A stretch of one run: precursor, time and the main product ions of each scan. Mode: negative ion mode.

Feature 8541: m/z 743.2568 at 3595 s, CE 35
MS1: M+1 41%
mz,intensity
233.1836,234
243.2131,114
287.1772,91
291.2485,401
303.0497,102
321.0658,176
329.2134,182
355.1807,169
373.1317,353
389.1849,250
399.1432,143
407.2342,517
417.1715,114
433.1367,483
450.6951,111
451.3129,999
465.2328,83
466.8057,187
467.4637,98
483.2504,74
484.8293,204
485.4655,201
535.5298,82
567.3622,93
579.3497,71
589.2279,68
595.3370,91
621.4968,79
665.1370,303
681.3414,70
683.3608,96
691.2745,128
699.0543,332
699.9417,83
709.2874,835
725.3802,653

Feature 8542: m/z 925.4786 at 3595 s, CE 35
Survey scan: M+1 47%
mz,intensity
455.3949,45
483.4420,91
484.4392,42
551.4992,68
569.5304,68
570.5976,82
595.6716,58
614.6107,50
763.5295,865
764.6098,999
806.6400,49

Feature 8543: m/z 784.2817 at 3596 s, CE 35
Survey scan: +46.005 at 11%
mz,intensity
256.1481,42
420.2865,96
438.2149,40
446.3204,160
454.2112,105
456.3145,105
464.1718,54
474.2848,66
489.5459,109
490.3004,473
507.4194,146
508.3066,931
525.0699,90
526.2978,307
532.2301,59
545.0187,56
620.3324,212
654.2862,253
732.4587,214
739.5266,73
747.8367,71
750.3427,329
765.4589,171
766.4330,999

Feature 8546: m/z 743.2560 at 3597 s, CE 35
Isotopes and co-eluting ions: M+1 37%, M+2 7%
mz,intensity
233.0734,185
243.1061,50
277.1374,49
291.3322,221
321.2596,169
329.1666,192
355.2001,83
363.2944,95
373.2053,286
389.2433,133
399.2476,84
407.1905,596
417.2208,142
429.2924,42
433.2277,393
439.3748,47
451.1636,999
465.5677,70
467.3077,199
485.1545,282
491.0110,68
545.4385,51
561.5484,51
567.2966,115
589.2646,78
613.2276,60
625.1649,45
647.2668,79
655.5730,41
665.3665,234
691.3810,69
699.3112,185
709.3616,590
721.7237,41
725.2281,536

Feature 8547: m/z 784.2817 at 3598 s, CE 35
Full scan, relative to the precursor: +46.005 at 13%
mz,intensity
350.2153,59
386.3315,42
420.0684,129
428.2560,69
432.1382,41
438.2586,41
446.2294,163
454.3796,134
456.3342,77
464.3010,47
472.0030,64
474.2857,85
489.5594,68
490.2997,561
507.3224,125
508.2696,826
525.0712,121
526.3396,320
532.2950,66
551.3644,49
620.2438,162
654.2204,107
698.6528,50
706.4363,43
731.8900,141
732.5737,98
749.2752,89
750.4566,294
765.3379,146
766.4133,999

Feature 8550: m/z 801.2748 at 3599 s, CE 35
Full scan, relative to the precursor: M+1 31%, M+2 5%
mz,intensity
257.1000,90
291.1112,127
327.1834,88
345.1289,59
379.2606,157
381.2892,120
413.1882,63
421.2372,103
431.2034,59
439.4482,59
447.3196,135
457.1406,111
465.2646,97
473.2947,62
475.3806,82
489.2571,65
490.2102,190
491.2553,656
508.3114,260
509.2903,999
541.2271,131
542.4237,82
543.2268,164
567.3358,58
619.5142,48
671.1630,269
705.5884,51
748.5583,48
749.3215,284
755.1866,61
756.3619,144
757.4316,152
766.5378,90
767.3444,263
782.4924,600
783.4570,919

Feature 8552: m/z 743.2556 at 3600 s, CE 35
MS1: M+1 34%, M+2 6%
mz,intensity
233.0105,102
243.1815,44
287.2322,65
291.2258,168
321.1904,159
329.2275,109
354.0959,51
355.1952,101
363.1777,62
373.1754,211
389.2515,51
399.1870,67
407.2356,462
417.3201,91
433.1841,231
450.0678,63
451.2136,999
466.4911,64
467.2273,145
484.4141,57
485.2294,205
579.2923,48
589.4315,51
621.1107,70
625.1493,49
665.3215,186
681.3209,104
691.4341,47
698.7733,41
699.4623,126
707.2652,43
709.3936,572
725.3463,306

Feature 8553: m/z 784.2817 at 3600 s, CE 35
mz,intensity
257.1839,40
386.2728,56
420.3353,87
446.3356,115
456.2182,51
464.2715,45
472.0901,45
474.1600,76
490.1777,530
507.2095,124
508.1845,784
526.1493,639
532.6267,66
550.1614,72
620.2861,119
654.2439,88
688.3133,54
732.2265,271
750.2200,256
766.1996,999

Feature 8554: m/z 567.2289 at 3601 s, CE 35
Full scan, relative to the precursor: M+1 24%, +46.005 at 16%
mz,intensity
180.9349,109
213.1763,76
234.9089,75
257.1267,334
269.1310,74
275.1973,856
299.2888,64
307.0725,64
309.1725,260
343.1789,90
351.1369,171
357.3771,74
363.1865,61
368.2325,45
369.2337,354
401.4825,43
417.3138,44
421.2731,309
427.3633,63
437.3481,48
445.3437,141
461.3149,44
471.3511,145
477.5750,42
479.3914,180
489.4566,188
497.7394,55
503.5590,49
505.3226,186
506.2051,50
515.3456,116
523.3792,258
531.3307,75
533.2825,791
549.3801,999

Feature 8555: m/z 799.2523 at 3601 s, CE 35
mz,intensity
257.0688,68
291.2755,70
323.2863,61
327.0717,109
339.2386,69
379.1882,81
387.2628,80
421.3239,65
454.1132,57
457.2188,198
473.2715,70
474.4310,84
475.2215,103
476.2817,57
489.2230,55
490.2687,91
491.2822,95
507.2847,51
508.3818,135
509.2791,355
541.2239,105
563.2683,93
599.3634,49
605.3016,49
668.6603,70
669.4786,232
703.2588,62
721.4048,109
736.2457,53
737.5367,88
754.6265,350
755.4414,999
763.4146,49
765.5402,62
780.6738,355
781.4316,521

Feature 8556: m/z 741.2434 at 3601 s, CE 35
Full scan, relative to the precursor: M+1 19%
mz,intensity
275.2218,81
309.0483,133
407.1899,90
413.2384,50
465.3296,999
521.3204,93
564.6013,68
565.2181,222
567.2307,142
623.1771,65
641.2676,44
663.2674,49
679.1978,83
681.3364,43
697.3742,127
705.2997,176
723.2936,545

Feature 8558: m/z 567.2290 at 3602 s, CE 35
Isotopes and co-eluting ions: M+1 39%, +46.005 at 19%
mz,intensity
181.0545,100
213.1488,97
235.1249,63
257.0162,428
275.1474,999
277.1098,90
291.2433,337
307.0306,59
309.2352,433
325.1665,93
343.3329,92
351.3901,104
357.3615,44
359.3749,51
369.2226,431
401.4889,77
421.4393,113
437.4093,72
445.2158,204
447.5256,56
471.5433,214
479.2318,214
489.3950,138
505.4144,317
515.2592,48
521.5685,95
523.3978,295
530.9371,84
532.6564,90
533.2908,651
549.3154,891

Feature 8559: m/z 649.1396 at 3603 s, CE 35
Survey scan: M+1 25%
mz,intensity
603.3250,126
605.2725,999
616.3303,48
617.4939,45
630.1973,62
631.3824,47

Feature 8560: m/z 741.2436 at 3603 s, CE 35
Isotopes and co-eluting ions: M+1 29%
mz,intensity
275.2153,65
309.1475,131
355.3406,49
405.2155,94
407.1675,65
449.1772,53
465.2125,999
521.0352,103
521.7532,73
553.2385,74
565.1690,311
567.2090,219
583.2867,55
623.3018,119
641.3651,75
661.3152,110
679.4312,65
681.4467,55
695.3897,49
697.2703,403
705.1343,123
711.2517,89
722.6723,90
723.2840,666

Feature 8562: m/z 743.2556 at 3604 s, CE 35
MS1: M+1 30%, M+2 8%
mz,intensity
234.1068,98
312.3077,78
321.1398,139
328.9308,162
330.0744,124
355.0991,183
356.1163,106
373.2529,268
382.6660,73
388.0321,75
407.2244,468
408.2654,291
417.3844,131
433.0081,299
439.3336,85
451.2677,519
452.2643,572
467.3627,117
468.0518,217
485.1685,203
486.1927,211
544.5219,73
550.0324,99
582.2908,70
589.2698,81
590.3842,105
621.4841,72
624.5889,79
665.1526,85
666.2133,82
698.1091,300
698.8730,193
700.5106,192
706.2977,117
710.3718,555
726.3009,999

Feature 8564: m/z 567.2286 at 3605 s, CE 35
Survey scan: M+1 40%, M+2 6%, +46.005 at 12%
mz,intensity
173.1598,42
181.0842,82
210.9574,46
212.9298,93
235.0662,85
257.2035,636
269.1205,52
275.0612,999
291.1642,156
307.1844,120
309.0405,243
351.2401,162
367.1912,41
369.3648,93
421.1050,137
437.4540,87
445.2632,169
470.1982,43
471.2599,134
479.3904,135
489.4720,190
505.4172,198
515.2893,85
523.2487,178
533.1447,538
549.1439,519

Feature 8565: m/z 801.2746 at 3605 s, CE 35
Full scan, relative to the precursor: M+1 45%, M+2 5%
mz,intensity
257.1226,76
291.1349,87
327.0292,90
345.1316,52
378.1862,54
379.1724,295
380.2767,47
381.3104,55
387.2585,69
413.3333,84
421.3499,70
447.3223,108
457.2517,113
465.2817,51
473.2367,57
475.1589,96
490.2755,76
491.2394,446
492.3639,132
508.1483,152
509.2238,999
510.2144,309
542.3123,50
543.3625,81
550.0824,48
671.4107,152
672.5526,67
679.3537,46
705.3476,79
749.3573,398
750.4193,219
765.8793,46
767.3168,310
768.4878,256
783.3127,919
784.3972,623

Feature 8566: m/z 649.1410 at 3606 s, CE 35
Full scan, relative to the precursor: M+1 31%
mz,intensity
373.3405,64
421.8719,56
519.5239,50
531.5430,58
567.7492,64
603.1233,65
604.2088,65
605.2795,999
616.2117,119
617.2372,110
630.6969,92
633.2609,50

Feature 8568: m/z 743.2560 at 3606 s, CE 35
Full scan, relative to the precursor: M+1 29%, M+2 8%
mz,intensity
233.0810,148
269.2366,132
288.2704,119
291.2918,330
292.2388,170
329.1536,108
355.2238,169
383.6590,218
389.4808,144
407.1586,500
408.2139,502
417.2184,312
433.1674,135
434.2596,151
439.2863,97
451.2961,600
452.2502,999
454.1173,138
467.2296,215
472.4974,151
485.2477,130
486.3284,203
500.2383,230
545.7593,158
553.4858,100
568.0897,103
570.3718,110
614.3706,343
666.2573,157
697.9241,226
700.2391,983
708.3745,222
709.5280,191
710.4455,570
725.3522,190
726.3968,466

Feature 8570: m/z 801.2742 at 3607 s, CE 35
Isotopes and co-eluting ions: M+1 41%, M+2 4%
mz,intensity
257.0587,84
291.1431,137
309.1245,74
327.2318,82
378.3387,64
379.2194,340
380.2102,105
387.1483,106
413.3870,40
421.2077,94
431.1761,44
447.2033,78
457.1221,169
475.3892,108
491.1756,583
492.3000,145
508.6951,269
509.3793,910
510.2885,263
541.3032,57
543.3494,49
671.2969,223
672.4085,98
679.2995,57
705.3649,63
706.2277,49
731.4253,51
749.3007,362
750.4229,247
767.3593,499
768.4160,207
783.2853,999
784.4044,500

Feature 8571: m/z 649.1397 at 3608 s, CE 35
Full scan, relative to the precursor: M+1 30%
mz,intensity
275.1839,123
423.2337,61
481.3577,44
519.7381,99
527.3856,54
561.2358,60
572.2821,49
588.9465,55
603.2103,82
604.6281,205
605.3396,999
613.3790,59
616.1354,415
617.4375,119
630.9571,127

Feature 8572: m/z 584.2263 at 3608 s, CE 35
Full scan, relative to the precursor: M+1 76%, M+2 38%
mz,intensity
180.9863,177
182.1921,90
213.1142,150
249.8788,45
253.8268,302
255.1324,197
256.0303,56
257.0613,687
258.2058,119
275.1251,999
276.2635,273
291.1906,71
292.1958,62
307.2003,474
308.3158,526
309.2068,592
310.2272,246
325.3386,84
331.2612,50
403.4467,54
414.1542,42
430.9661,53
435.9567,57
437.1635,48
438.3705,47
453.1580,103
454.4744,52
496.0559,68
502.8243,45
520.6907,102
537.3892,82
538.2551,56
539.4758,70
562.4523,92
565.3652,311
566.4005,340

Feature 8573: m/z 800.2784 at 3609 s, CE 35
mz,intensity
290.0142,104
291.3097,56
309.1558,54
345.0864,84
377.1843,72
378.1858,271
379.2605,175
421.3132,47
456.1854,101
457.4045,58
474.1257,62
475.1771,86
489.2151,98
490.2070,329
491.3094,96
507.2789,144
508.2717,658
509.3113,199
540.4139,56
541.1709,91
542.2251,75
669.1545,98
670.3120,133
678.3931,58
704.5034,113
737.2392,63
738.4702,47
748.3878,364
753.9908,51
755.4037,222
756.2368,131
764.1082,45
765.5915,117
766.3626,378
781.2953,448
782.3145,999

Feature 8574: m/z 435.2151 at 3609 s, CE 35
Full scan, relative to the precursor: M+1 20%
mz,intensity
241.1841,55
317.2690,999
341.3035,100
347.2922,44
359.4156,56
365.2792,121
416.8488,65
417.4705,91

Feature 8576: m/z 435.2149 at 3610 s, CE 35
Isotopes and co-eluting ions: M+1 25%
mz,intensity
241.0321,71
271.2840,54
317.2580,999
365.1617,76
417.2289,113

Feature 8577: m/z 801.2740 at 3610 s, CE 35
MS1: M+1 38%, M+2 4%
mz,intensity
257.1396,51
291.1161,108
309.2090,55
327.1757,88
345.2162,49
379.1392,331
421.2580,40
439.0775,55
447.2726,91
457.3614,122
473.2642,54
475.2716,85
491.1786,478
492.2849,87
509.1458,999
510.3197,178
671.3062,178
672.2850,89
679.2902,62
705.3657,53
749.2822,414
750.3956,179
765.4362,44
767.2449,426
768.2978,174
783.3024,942
784.3220,425

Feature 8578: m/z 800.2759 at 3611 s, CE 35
mz,intensity
257.0099,92
291.1272,108
308.2361,64
309.1442,57
325.6749,69
327.3147,72
345.1003,61
378.2255,337
379.2848,150
412.3201,68
420.2999,59
456.2093,148
464.3633,147
490.0675,441
491.1017,107
507.2123,200
508.2225,886
509.2527,220
541.1049,222
542.8942,102
669.5231,172
670.3657,177
671.2298,67
678.3623,101
703.6660,97
704.5435,87
737.5121,58
748.3333,569
755.4111,189
756.5363,90
764.2570,73
765.5558,88
766.3665,428
777.7099,79
781.3378,795
782.3914,999

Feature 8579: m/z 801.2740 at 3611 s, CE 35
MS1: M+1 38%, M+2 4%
mz,intensity
257.1438,82
291.2515,122
292.2196,50
309.2567,58
327.1479,76
379.2657,292
380.2667,166
381.2412,62
413.1489,50
414.2225,58
457.2404,142
458.2755,55
472.6551,45
475.2064,79
490.3436,44
491.2444,346
492.2127,323
493.3093,96
508.2249,82
509.2189,749
510.3008,653
511.2105,191
638.3072,58
672.3666,171
673.5175,136
706.4290,58
707.2001,64
749.5285,202
750.3821,419
751.3739,237
766.2122,64
767.6139,145
768.4045,508
769.3717,209
784.3251,999
785.3183,770

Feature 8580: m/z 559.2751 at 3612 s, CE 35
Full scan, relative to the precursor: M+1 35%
mz,intensity
174.9785,275
193.0689,56
256.8474,252
275.2137,55
283.3252,68
317.3472,41
365.2543,79
383.4133,190
404.6705,143
406.9993,140
427.0284,294
431.2402,83
439.2753,66
441.0500,89
448.2681,66
449.5105,53
479.4604,195
497.3796,200
499.3474,508
513.4785,388
515.0085,143
515.7365,140
521.3618,298
523.2960,381
530.7451,96
531.4588,52
537.3245,114
541.3124,999
545.3813,227

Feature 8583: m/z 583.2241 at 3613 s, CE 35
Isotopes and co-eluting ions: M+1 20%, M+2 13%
mz,intensity
181.0958,54
213.1479,51
255.1074,52
257.1635,158
273.2310,45
275.1339,332
291.1833,83
307.1107,217
309.1755,999
565.2311,170

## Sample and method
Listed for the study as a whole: Petroselinum crispum, blank sample
Mass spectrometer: LTQ-FT (Thermo Fisher Scientific)
Run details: tissue: root; cultivar: Paramount; organism: Petroselinum crispum
Title: LC-MS analysis of parsley
